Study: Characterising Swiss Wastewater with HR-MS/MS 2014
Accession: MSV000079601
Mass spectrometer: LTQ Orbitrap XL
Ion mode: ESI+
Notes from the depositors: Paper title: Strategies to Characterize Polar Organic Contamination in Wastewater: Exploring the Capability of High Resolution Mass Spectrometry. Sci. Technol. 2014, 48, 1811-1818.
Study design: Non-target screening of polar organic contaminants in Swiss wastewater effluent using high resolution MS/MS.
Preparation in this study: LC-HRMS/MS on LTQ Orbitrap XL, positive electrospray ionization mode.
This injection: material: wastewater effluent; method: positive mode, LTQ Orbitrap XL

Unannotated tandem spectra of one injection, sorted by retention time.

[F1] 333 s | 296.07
281.0240  0.074
278.9380  0.227
278.0343  1.000
268.1385  0.104
260.0248  0.071
252.9787  0.316
252.0609  0.086
251.0150  0.171
250.0626  0.128
235.8945  0.242
232.0262  0.057
230.0501  0.068
197.9016  0.186
193.8635  0.154
189.9636  0.124
187.9191  0.228
135.9279  0.238
102.9443  0.061

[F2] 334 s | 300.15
282.9179  0.164
281.9488  0.521
257.9405  0.136
239.9234  0.418
238.9998  0.347
236.0515  0.218
233.9501  0.162
232.9805  0.156
201.9058  0.323
200.9339  0.378
197.9644  0.251
196.8954  0.362
193.9754  0.390
192.9616  0.148
191.9796  0.543
190.9311  0.521
139.9454  1.000
138.9690  0.226

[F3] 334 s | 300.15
240.0748  0.125
218.1621  0.137
209.7602  0.059
202.0470  1.000
201.0404  0.392
198.0637  0.122
194.1219  0.232
193.1147  0.062
192.1068  0.321
191.1002  0.144
166.0906  0.087
164.1113  0.073
159.0276  0.057
154.0788  0.067
140.1005  0.626
138.0851  0.349
137.0783  0.165
112.0691  0.176

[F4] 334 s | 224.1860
208.9099  0.435
207.9545  1.000
197.9740  0.107
194.0034  0.373
190.0228  0.127
183.9956  0.499
182.0976  0.161
181.0853  0.077
180.0013  0.181
169.9182  0.415
168.0567  0.087
165.9222  0.095
154.0000  0.062
149.8977  0.361
141.9773  0.079
139.9862  0.042
101.9068  0.042

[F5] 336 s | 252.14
234.8756  0.217
233.9788  1.000
206.0108  0.117
175.9196  0.052
117.9098  0.047

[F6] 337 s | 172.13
154.8957  0.955
153.9496  0.740
143.8982  0.186
139.8313  1.000
136.9758  0.272
130.0503  0.065
127.8711  0.220
126.0120  0.184
89.8716  0.124
88.9290  0.129
71.9535  0.047

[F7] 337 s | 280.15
262.9891  0.152
261.9667  1.000
251.8885  0.075
247.9435  0.182
237.0779  0.043
236.0530  0.088
234.0308  0.186
220.0530  0.070

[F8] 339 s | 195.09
176.9232  1.000
166.9431  0.101
163.0170  0.091
152.8797  0.173
151.0010  0.047
148.9277  0.282
137.8231  0.139
134.9014  0.042
122.9911  0.069

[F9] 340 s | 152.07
134.8896  1.000
133.9640  0.108
122.0084  0.112
116.9897  0.053
109.9113  0.085
103.8599  0.413
95.8672  0.059

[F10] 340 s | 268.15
253.0261  0.066
250.9156  0.705
250.0197  1.000
240.0690  0.116
235.9707  0.093
232.9489  0.146
231.9431  0.124
225.9701  0.087
224.0871  0.063
222.9844  0.045
221.9398  0.122
210.9654  0.041
207.9980  0.074
198.0493  0.044
195.9926  0.052
193.9964  0.061
191.0695  0.075
115.9017  0.048

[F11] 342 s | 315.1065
298.9049  0.144
297.9800  0.571
280.8217  0.051
270.0113  0.088
249.9719  1.000
249.0556  0.219
218.8899  0.395
217.8736  0.226
160.9078  0.401
159.8785  0.393
156.9025  0.529
155.9024  0.495
112.9845  0.102
111.9009  0.127

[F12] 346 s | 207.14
191.9804  0.105
188.9400  1.000
178.9796  0.175
176.9619  0.048
174.9817  0.076
165.0005  0.152
162.0217  0.048
160.9943  0.199
158.9327  0.196
150.9521  0.080
148.8996  0.089
147.0401  0.139
134.9016  0.084
130.8457  0.635
117.0011  0.148
72.9694  0.316

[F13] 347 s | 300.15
285.1012  0.063
282.9591  0.483
282.0433  1.000
272.1088  0.219
267.9123  0.120
264.8478  0.109
264.1623  0.063
257.9237  0.054
256.1526  0.120
255.0121  0.110
253.9377  0.171
242.2011  0.070
240.1254  0.097
215.0621  0.056
213.9715  0.071
210.9135  0.072
202.0468  0.426
200.0391  0.051

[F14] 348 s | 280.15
262.9372  0.701
262.0050  1.000
252.0324  0.101
251.0439  0.220
248.0590  0.133
244.1131  0.050
238.0806  0.056
236.0317  0.081
235.1246  0.119
233.9886  0.085
221.0400  0.078
220.0772  0.049
212.0391  0.042

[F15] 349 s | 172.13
157.0264  0.047
154.9097  0.779
153.9597  1.000
144.0369  0.060
136.8932  0.153
136.0698  0.045
127.8823  0.346
126.8773  0.090
125.9492  0.146
118.9956  0.096
114.0171  0.086
111.9983  0.084
97.9157  0.087
90.0011  0.042
88.9681  0.141
87.9022  0.080

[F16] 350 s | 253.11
235.9492  0.164
234.9030  1.000
217.0049  0.058
210.9744  0.044
209.9951  0.295
206.9284  0.106
196.9475  0.055
176.9170  0.062
118.8578  0.044
116.9708  0.044

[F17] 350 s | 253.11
235.1570  0.040
210.0913  0.754
208.0750  0.062
207.0652  0.330
182.0965  0.302
180.0807  1.000
177.0534  0.044
159.0438  0.213
115.0584  0.042

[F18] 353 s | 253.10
235.9058  0.763
234.9603  1.000
224.9989  0.059
220.9687  0.045
217.0604  0.065
209.9296  0.527
206.9371  0.120
196.9743  0.061
192.9724  0.054
176.9464  0.109
116.9074  0.062

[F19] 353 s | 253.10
210.0912  0.499
182.0962  0.328
181.0882  0.050
180.0806  1.000

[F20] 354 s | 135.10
118.9556  0.074
117.9348  0.157
116.8508  0.386
106.9338  1.000
106.0359  0.094
92.9174  0.993
89.9171  0.428

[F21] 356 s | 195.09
176.8973  1.000
166.9045  0.062
162.9948  0.077
152.8963  0.092
150.8957  0.075
148.9309  0.313
137.8684  0.260
134.9442  0.091
133.0187  0.057

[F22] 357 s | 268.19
250.9508  0.540
250.0315  1.000
240.0799  0.084
239.0145  0.076
235.8996  0.128
232.9193  0.056
232.0189  0.061
225.8555  0.047
224.9943  0.055
224.0130  0.054
222.0533  0.127
210.0158  0.041
208.0289  0.165
115.9902  0.043

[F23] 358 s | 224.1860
209.0008  0.130
208.0112  1.000
198.0984  0.084
193.9044  0.068
183.9190  0.593
182.0789  0.101
181.0437  0.083
179.9987  0.143
169.9558  0.572
166.0844  0.058
151.8841  0.053
141.9844  0.066

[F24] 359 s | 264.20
249.0650  0.094
246.8949  0.249
245.9701  1.000
221.9062  0.057
218.0282  0.157
184.8953  0.138
183.9397  0.115
174.8640  0.191

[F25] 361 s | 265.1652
250.2004  0.059
226.9741  0.048
222.1822  0.059
221.1809  0.082
215.1431  0.636
186.0366  0.397
177.1167  0.046
173.0957  0.229
167.1268  0.066
159.0803  0.204
149.8361  0.047
147.8519  0.048
147.0802  0.774
144.0262  0.713
135.0802  0.075
121.0645  1.000
107.0850  0.068
60.9187  0.046

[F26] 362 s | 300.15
285.1588  0.078
282.9626  0.326
281.9348  1.000
272.0407  0.142
265.0205  0.186
264.0693  0.091
258.0274  0.128
256.1064  0.156
254.1082  0.124
242.1248  0.071
240.0394  0.189
228.0853  0.086
226.0098  0.067
224.9249  0.053
214.9934  0.051
210.8331  0.379
201.9668  0.065
156.0617  0.086

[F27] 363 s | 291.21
274.0675  0.050
272.9998  0.148
260.0521  0.807
248.0509  1.000
247.0878  0.045
244.9705  0.047
242.9691  0.062
233.0351  0.044
229.8982  0.116
177.0024  0.058
151.0377  0.041

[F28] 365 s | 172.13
154.8704  0.526
153.9978  0.794
143.9696  0.127
139.8241  1.000
136.9992  0.147
129.9775  0.241
127.9127  0.322
126.9633  0.053
126.0635  0.112
110.0330  0.042
97.9638  0.065
89.9470  0.149
88.9121  0.196
71.9823  0.145

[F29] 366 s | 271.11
253.9279  0.280
252.9355  1.000
242.9814  0.055
239.9780  0.047
238.9764  0.043
224.9576  0.090
213.8997  0.131
209.9796  0.062
198.9324  0.041
196.8821  0.057
185.9980  0.054
158.0339  0.042

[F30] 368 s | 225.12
207.8048  0.085
206.9638  0.845
197.0293  0.096
192.9742  0.101
189.0905  0.041
182.9700  0.078
181.9574  1.000
180.9792  0.500
178.9715  0.495
166.9614  0.062
164.9378  0.063
136.0193  0.095
124.9726  0.055
